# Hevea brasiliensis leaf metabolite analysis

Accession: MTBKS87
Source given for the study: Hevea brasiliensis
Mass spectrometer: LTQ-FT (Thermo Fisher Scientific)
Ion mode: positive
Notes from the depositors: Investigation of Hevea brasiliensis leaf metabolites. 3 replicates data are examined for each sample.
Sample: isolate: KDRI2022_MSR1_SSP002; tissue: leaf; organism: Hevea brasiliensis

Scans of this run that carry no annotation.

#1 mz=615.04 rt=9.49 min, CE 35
<423.00, 100>  <404.99, 17>  <360.99, 1>  <316.94, 1>

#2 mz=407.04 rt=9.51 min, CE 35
<388.96, 34>  <371.06, 8>  <344.91, 1>  <301.03, 5>  <215.06, 100>

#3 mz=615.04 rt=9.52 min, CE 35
<423.00, 100>  <404.97, 16>  <361.10, 1>  <316.93, 1>

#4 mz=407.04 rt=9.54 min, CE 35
<389.04, 81>  <371.02, 18>  <347.10, 1>  <345.02, 3>  <327.01, 1>  <301.09, 13>  <283.02, 1>  <245.17, 2>  <239.05, 2>  <215.04, 100>

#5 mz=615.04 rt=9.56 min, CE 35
<422.96, 100>  <405.01, 17>  <361.07, 1>  <317.03, 1>

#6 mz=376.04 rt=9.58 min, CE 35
<307.98, 100>

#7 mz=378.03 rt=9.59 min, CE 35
<310.00, 100>

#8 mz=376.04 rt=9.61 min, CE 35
<307.97, 100>

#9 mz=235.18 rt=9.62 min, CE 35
<212.02, 3>  <203.08, 1>  <86.11, 100>

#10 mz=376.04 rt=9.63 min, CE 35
<307.95, 100>

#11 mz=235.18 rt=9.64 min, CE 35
<212.06, 3>  <203.15, 2>  <86.09, 100>

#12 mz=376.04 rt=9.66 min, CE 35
<307.97, 100>

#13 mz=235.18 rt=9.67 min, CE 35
<212.14, 2>  <203.21, 2>  <86.10, 100>

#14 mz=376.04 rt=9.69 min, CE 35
<307.96, 100>

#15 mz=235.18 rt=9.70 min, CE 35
<212.14, 2>  <203.11, 1>  <86.11, 100>

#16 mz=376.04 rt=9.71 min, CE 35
<307.97, 100>

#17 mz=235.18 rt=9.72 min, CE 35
<212.03, 1>  <203.11, 1>  <86.09, 100>

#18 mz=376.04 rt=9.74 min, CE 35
<307.94, 100>

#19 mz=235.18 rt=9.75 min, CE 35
<212.05, 1>  <86.11, 100>

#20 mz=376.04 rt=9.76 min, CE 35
<307.97, 100>

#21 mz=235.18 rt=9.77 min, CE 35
<86.10, 100>

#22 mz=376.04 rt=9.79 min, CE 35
<307.99, 100>

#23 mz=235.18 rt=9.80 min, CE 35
<86.10, 100>

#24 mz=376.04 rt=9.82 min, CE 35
<307.99, 100>

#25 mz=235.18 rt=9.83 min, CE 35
<86.12, 100>

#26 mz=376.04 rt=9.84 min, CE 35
<308.00, 100>

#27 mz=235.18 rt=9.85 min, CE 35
<86.09, 100>

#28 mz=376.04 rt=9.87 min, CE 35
<307.95, 100>

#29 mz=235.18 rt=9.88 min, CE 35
<86.09, 100>

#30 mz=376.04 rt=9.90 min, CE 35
<307.97, 100>

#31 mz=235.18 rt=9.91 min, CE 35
<86.09, 100>

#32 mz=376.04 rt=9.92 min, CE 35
<307.99, 100>

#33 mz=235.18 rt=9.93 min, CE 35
<86.10, 100>

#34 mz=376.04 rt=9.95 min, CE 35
<307.96, 100>

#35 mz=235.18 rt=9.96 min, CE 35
<86.10, 100>

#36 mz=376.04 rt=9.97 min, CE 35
<307.99, 100>

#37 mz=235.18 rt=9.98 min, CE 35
<86.10, 100>

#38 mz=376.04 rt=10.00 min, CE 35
<307.94, 100>

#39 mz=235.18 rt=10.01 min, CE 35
<86.10, 100>

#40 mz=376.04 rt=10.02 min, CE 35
<307.98, 100>

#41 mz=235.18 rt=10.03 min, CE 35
<86.11, 100>

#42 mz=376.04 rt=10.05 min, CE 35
<307.97, 100>

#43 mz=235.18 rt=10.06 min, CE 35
<86.12, 100>

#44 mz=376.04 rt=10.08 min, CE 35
<307.95, 100>

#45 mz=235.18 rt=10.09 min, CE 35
<86.17, 100>

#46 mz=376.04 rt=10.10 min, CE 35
<307.98, 100>

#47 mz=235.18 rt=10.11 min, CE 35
<86.09, 100>

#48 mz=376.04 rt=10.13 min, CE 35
<307.96, 100>

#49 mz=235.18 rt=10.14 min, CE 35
<86.12, 100>

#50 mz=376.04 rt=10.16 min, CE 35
<307.98, 100>

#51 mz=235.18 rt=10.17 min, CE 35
<86.11, 100>

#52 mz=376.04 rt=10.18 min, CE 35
<307.97, 100>

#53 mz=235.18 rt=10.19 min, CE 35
<86.10, 100>

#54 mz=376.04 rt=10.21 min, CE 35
<307.99, 100>

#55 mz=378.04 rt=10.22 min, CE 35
<309.98, 100>

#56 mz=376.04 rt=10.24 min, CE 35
<307.96, 100>

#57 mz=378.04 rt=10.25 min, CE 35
<309.95, 100>

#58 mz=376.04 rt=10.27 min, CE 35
<307.94, 100>

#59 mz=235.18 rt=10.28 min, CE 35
<86.12, 100>

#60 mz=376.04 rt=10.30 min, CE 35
<307.98, 100>

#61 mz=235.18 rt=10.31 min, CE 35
<86.10, 100>

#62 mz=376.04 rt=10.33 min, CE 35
<308.00, 100>

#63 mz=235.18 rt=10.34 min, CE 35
<86.12, 100>
